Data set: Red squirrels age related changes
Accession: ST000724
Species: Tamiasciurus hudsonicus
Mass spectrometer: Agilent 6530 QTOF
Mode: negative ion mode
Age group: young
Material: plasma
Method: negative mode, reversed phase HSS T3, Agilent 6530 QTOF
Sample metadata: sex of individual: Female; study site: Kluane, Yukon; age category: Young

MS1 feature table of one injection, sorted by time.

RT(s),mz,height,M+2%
1099,331.248,1.2e3,-
1099,146.939,1.2e3,-
1100,498.289,5.4e3,10
1101,248.961,1.6e3,-
1102,206.972,1.1e3,-
1102,541.338,2.9e3,-
1103,531.309,1.0e3,-
1103,207.928,1.2e3,-
1104,325.201,1.3e3,-
1104,242.946,2.4e3,-
1105,671.292,4.1e3,-
1105,509.278,1.2e3,-
1105,712.296,1.1e3,-
1106,682.151,1.5e3,-
1106,201.889,1.4e3,-
1106,650.141,1.6e3,-
1108,209.834,1.5e3,-
1110,146.937,1.2e3,-
1110,145.929,1.1e3,-
1110,477.250,3.6e3,-
1111,627.376,1.3e3,-
1113,317.966,1.6e3,-
1113,319.963,1.4e3,-
1113,286.050,1.0e3,-
1113,690.317,5.6e3,-
1113,333.207,3.3e3,-
1113,491.212,2.0e3,-
1113,317.964,1.8e3,-
1113,497.276,1.1e3,-
1113,481.165,1.1e3,-
1114,300.200,1.4e3,-
1114,276.023,1.2e3,-
1114,402.286,1.7e3,-
1115,691.320,2.2e3,-
1115,471.181,2.2e3,-
1115,584.274,1.6e3,-
1115,572.242,3.3e3,52
1115,503.191,2.7e3,-
1115,449.173,1.6e3,-
1116,229.181,3.3e3,-
1116,459.204,2.6e3,-
1116,644.243,1.5e3,-
1116,640.232,1.3e3,-
1116,281.864,1.1e3,-
1116,712.277,9.7e2,-
1117,267.114,4.0e3,-
1117,583.276,3.8e3,-
1117,650.260,2.4e3,-
1117,219.848,1.8e3,-
1117,170.870,1.2e3,-
1117,265.853,1.7e3,-
1117,211.917,1.0e3,-
1118,572.245,3.4e3,-
1118,233.862,1.8e3,-
1118,235.858,1.2e3,-
1118,289.122,1.0e3,-
1118,215.869,2.5e3,-
1118,201.889,1.9e3,-
1118,279.866,1.8e3,-
1119,361.187,4.3e3,-
1119,651.334,1.7e3,-
1119,203.885,1.2e3,-
1120,217.865,1.7e3,-
1120,187.874,1.1e3,-
1121,215.165,3.7e3,-
1122,271.834,1.8e3,-
1122,221.843,1.4e3,-
1122,982.988,1.1e3,-
1122,270.207,1.3e3,-
1122,313.237,1.3e3,-
1124,285.127,9.7e2,-
1125,345.190,1.5e3,-
1125,541.339,2.7e3,-
1126,475.285,2.8e3,-
1126,321.077,1.3e3,-
1126,531.307,1.1e3,-
1127,468.277,9.7e2,-
1128,673.309,4.4e3,-
1128,409.156,9.7e2,-
1128,673.306,5.1e3,-
1129,145.929,1.4e3,-
1129,497.275,3.0e3,-
1129,495.261,1.5e3,-
1129,499.291,1.1e3,-
1130,674.311,1.9e3,-
1130,495.257,1.7e3,-
1131,207.052,1.0e3,-
1131,267.847,1.1e3,-
1132,475.285,2.6e3,-
1132,351.218,1.3e3,-
1132,327.217,1.3e3,-
1134,627.374,1.8e3,-
1136,635.342,1.3e3,-
1137,265.851,1.1e3,-
1137,136.894,1.1e3,-
1138,213.150,1.0e3,-
1138,331.249,3.0e3,-
1140,646.339,1.1e3,-
1142,266.103,2.6e3,-
1142,475.284,2.5e3,-
1143,161.044,1.0e3,-
1145,531.309,4.5e3,37
1145,609.335,1.1e3,-
1145,267.848,9.8e2,-
1147,371.208,2.4e3,-
1148,242.945,2.1e3,-
1148,219.847,1.6e3,-
1148,217.864,1.3e3,-
1149,179.055,1.0e3,-
1150,509.276,1.2e3,-
1152,269.839,1.8e3,-
1153,134.865,1.6e3,-
1153,387.287,9.9e2,-
1153,335.222,1.6e3,-
1153,207.928,1.0e3,-
1154,333.207,9.9e2,-
1156,493.245,1.4e3,-
1156,657.313,1.0e3,-
1157,329.232,2.7e3,-
1158,239.068,2.9e3,-
1161,331.247,1.5e3,-
1161,265.853,1.3e3,-
1161,257.176,3.2e3,-
1161,335.221,1.9e3,-
1161,313.238,1.7e3,-
1163,279.867,1.4e3,-
1164,452.276,1.1e3,-
1164,399.202,3.6e3,-
1164,484.287,1.7e3,-
1166,471.243,1.3e3,-
1166,241.181,1.1e3,-
1166,505.203,1.5e3,-
1167,282.099,2.3e3,-
1167,207.933,1.1e3,-
1167,173.925,1.5e3,-
1168,315.196,4.1e3,-
1168,134.893,2.4e3,-
1168,383.186,1.1e3,-
1169,333.207,5.9e3,-
1169,281.863,1.0e3,-
1172,134.888,2.2e3,-
1172,496.274,1.3e3,-
1173,248.962,1.6e3,-
1173,163.897,2.5e3,-
1174,279.867,1.4e3,-
1174,136.892,1.3e3,-
1174,145.928,1.3e3,-
1174,556.326,4.9e3,7
1174,313.237,1.7e3,-
1174,219.847,1.6e3,-
1174,134.864,1.2e3,-
1174,336.226,1.0e3,-
1175,498.291,1.3e3,-
1175,267.847,1.0e3,-
1175,271.835,1.5e3,-
1175,146.937,1.2e3,-
1176,335.223,4.7e3,-
1176,203.885,1.0e3,-
1178,215.165,3.1e3,-
1178,242.943,1.6e3,-
1178,553.301,1.8e3,-
1179,233.859,1.4e3,-
1179,207.052,1.0e3,-
1181,411.204,2.4e3,-
1181,333.207,4.3e3,-
1181,415.197,9.7e2,-
1183,311.222,2.7e3,-
1183,242.946,2.3e3,-
1183,146.934,1.3e3,-
1184,134.865,1.3e3,-
1184,313.238,1.8e3,-
1184,317.212,1.7e3,-
1184,219.849,1.3e3,-
1185,604.328,4.3e3,14
1185,269.838,1.5e3,-
1187,523.328,2.2e3,-
1190,229.147,1.4e3,-
1191,203.883,1.2e3,-
1191,233.154,5.2e3,-
1191,119.908,2.1e3,-
1191,219.850,1.4e3,-
1192,239.164,4.0e3,-
1192,313.238,1.8e3,-
1192,351.087,1.3e3,-
1192,237.149,3.0e3,-
1193,134.865,1.7e3,-
1193,287.612,1.3e3,-
1193,604.327,4.0e3,13
1193,279.866,1.6e3,-
1193,443.189,1.4e3,-
1193,626.308,9.9e2,-
1193,211.916,9.7e2,-
1194,371.209,1.1e3,-
1194,165.894,1.1e3,-
1194,235.858,1.1e3,-
1195,484.268,1.4e3,-
1195,235.924,1.0e3,-
1195,639.373,1.5e3,-
1196,495.260,1.3e3,-
1197,288.622,2.7e3,-
1197,242.947,2.0e3,-
1197,343.213,1.2e3,-
1198,621.363,1.6e3,-
1198,345.171,1.4e3,-
1200,418.264,1.2e3,-
1200,580.326,1.2e3,-
1201,827.554,3.2e3,15
1201,415.195,3.2e3,-
1201,651.485,2.0e3,-
1201,542.333,1.8e3,-
1201,640.180,1.5e3,-
1201,642.177,1.5e3,41
1201,624.261,1.4e3,-
1202,604.203,3.0e3,76
1202,611.292,1.9e3,-
1202,405.167,1.2e3,-
1202,271.063,1.1e3,-
1202,614.232,9.9e2,-
1202,300.067,1.4e3,-
1202,290.038,1.2e3,-
1204,134.892,3.2e3,-
1206,207.052,9.8e2,-
1207,134.864,1.9e3,-
1207,237.149,1.7e3,-
1207,287.612,1.1e3,-
1208,233.862,1.7e3,-
1209,309.207,2.0e3,-
1209,219.848,1.4e3,-
1209,310.931,1.0e3,-
1209,271.835,1.5e3,-
1209,430.317,1.2e3,-
1211,215.869,2.2e3,-
1211,269.839,1.7e3,-
1212,265.852,1.5e3,-
1213,566.278,2.0e3,-
1213,221.843,1.2e3,-
1213,267.847,9.7e2,-
1213,134.893,3.1e3,-
1213,217.865,1.4e3,-
1214,391.285,1.9e3,-
1214,203.885,1.1e3,-
1215,289.122,1.3e3,-
1215,146.935,1.2e3,-
1215,379.214,1.0e3,-
1215,612.385,1.3e3,-
1216,601.324,1.4e3,-
1218,119.908,1.9e3,-
1218,235.858,1.1e3,-
1218,265.855,1.1e3,-
1218,243.195,9.6e2,-
1219,279.865,1.2e3,-
1220,391.286,3.6e3,-
1220,215.165,1.0e3,-
1221,611.381,5.4e3,11
1222,497.275,2.6e3,-
1222,164.926,2.2e3,-
1222,217.865,1.2e3,-
1224,447.259,1.2e3,-
1224,413.219,4.8e3,8
1224,678.370,9.8e2,-
1225,453.212,2.4e3,-
1225,443.185,1.1e3,-
1226,271.191,4.5e3,-
1226,405.114,1.2e3,-
1226,136.892,1.5e3,-
1227,257.131,3.6e3,-
1227,481.279,1.5e3,-
1227,173.926,1.8e3,-
1227,259.128,1.1e3,-
1228,315.196,1.4e3,-
1228,316.947,9.7e2,-
1230,239.165,2.1e3,-
1230,567.316,2.4e3,-
1231,475.305,1.4e3,-
1232,134.864,1.5e3,-
1232,455.185,1.1e3,-
1232,612.318,3.9e3,13
1232,465.211,2.9e3,-
1232,125.873,1.1e3,-
1233,311.222,3.4e3,-
1235,146.935,9.9e2,-
1235,453.288,1.1e3,-
1236,667.407,1.1e3,-
1236,407.280,3.1e3,-
1237,651.375,1.9e3,-
1237,623.378,1.5e3,-
1237,317.211,1.5e3,-
1237,180.973,3.0e3,-
1237,566.277,1.6e3,-
1237,207.051,9.8e2,-
1238,500.291,2.0e3,-
1238,287.613,1.0e3,-
1239,136.892,1.3e3,-
1240,335.223,5.0e3,-
1241,289.122,1.3e3,-
1241,315.248,1.1e3,-
1241,136.895,1.1e3,-
1242,391.285,5.0e3,11
1242,293.209,2.2e3,-
1243,377.272,1.1e3,-
1243,265.851,1.1e3,-
1244,238.932,1.1e3,-
1245,136.891,1.3e3,-
1245,288.620,3.5e3,-
1245,135.899,9.8e2,-
1246,279.867,1.2e3,-
1246,146.934,1.1e3,-
1247,233.861,1.3e3,-
1247,219.849,1.1e3,-
1249,315.196,2.4e3,-
1249,441.211,1.2e3,-
1250,257.212,5.0e3,-
1250,271.835,1.1e3,-
1250,444.334,1.9e3,-
1250,134.864,1.4e3,-
1250,165.895,1.0e3,-
1251,217.866,1.1e3,-
1252,344.223,2.0e3,-
1252,269.212,1.1e3,-
1253,383.240,1.9e3,-
1253,136.894,1.2e3,-
1253,215.868,1.1e3,-
1253,351.231,1.8e3,45
1253,365.231,1.0e3,-
1254,361.224,2.1e3,-
1255,134.865,1.5e3,-
1256,493.281,5.1e3,-
1257,248.961,1.9e3,-
1258,481.274,1.4e3,-
1258,457.208,1.1e3,-
1259,146.933,9.8e2,-
1260,203.885,1.1e3,-
1261,241.181,2.2e3,-
1261,313.181,3.8e3,-
1261,381.169,1.1e3,-
1261,132.871,9.9e2,-
1262,313.237,4.7e3,-
1262,377.272,1.4e3,-
1262,166.923,9.9e2,-
1263,201.892,1.0e3,-
1265,429.211,3.5e3,-
1265,419.183,1.5e3,-
1266,301.156,1.2e3,-
1266,376.226,3.9e3,-
1267,379.251,1.9e3,-
1267,473.275,1.1e3,-
1268,233.860,1.2e3,-
1269,293.212,4.2e3,-
1269,313.238,3.3e3,-
1270,315.253,1.6e3,-
1271,435.125,2.0e3,-
1272,610.302,3.4e3,12
1273,317.213,5.8e3,-
1273,185.154,1.0e3,-
1273,385.202,1.2e3,-
1274,309.206,4.2e3,-
1274,269.212,3.6e3,-
1274,477.321,1.6e3,-
1274,595.386,1.1e3,-
1275,593.369,2.1e3,-
1275,376.222,1.3e3,-
1275,305.181,1.1e3,-
1276,488.259,2.0e3,37
1276,458.309,1.5e3,-
1276,453.280,1.3e3,-
1276,452.279,2.4e3,-
1276,289.121,1.2e3,-
1277,584.357,3.1e3,-
1277,351.230,3.0e3,42
1277,373.213,1.3e3,-
1278,383.240,2.5e3,-
1278,307.189,1.6e3,-
1279,293.212,4.8e3,-
1279,387.311,2.2e3,-
1280,509.278,1.3e3,-
1280,104.954,1.2e3,-
1281,242.944,2.3e3,-
1281,145.928,1.4e3,-
1282,136.892,2.1e3,-
1284,405.264,1.1e3,-
1284,512.299,4.2e3,-
1284,192.928,1.1e3,-
1284,560.298,9.7e2,-
1285,536.299,1.7e3,-
1285,333.134,1.1e3,-
1286,269.839,1.1e3,-
1286,215.870,9.9e2,-
1287,593.370,2.9e3,19
1287,485.260,2.2e3,-
1287,205.840,1.8e3,-
1287,267.191,1.1e3,-
1288,102.955,2.5e3,-
1288,339.214,1.8e3,-
1288,363.217,1.2e3,-
1288,496.303,1.3e3,-
1290,333.137,1.0e3,-
1290,391.283,1.3e3,-
1291,207.836,1.5e3,-
1292,387.239,2.5e3,-
1292,637.360,2.1e3,-
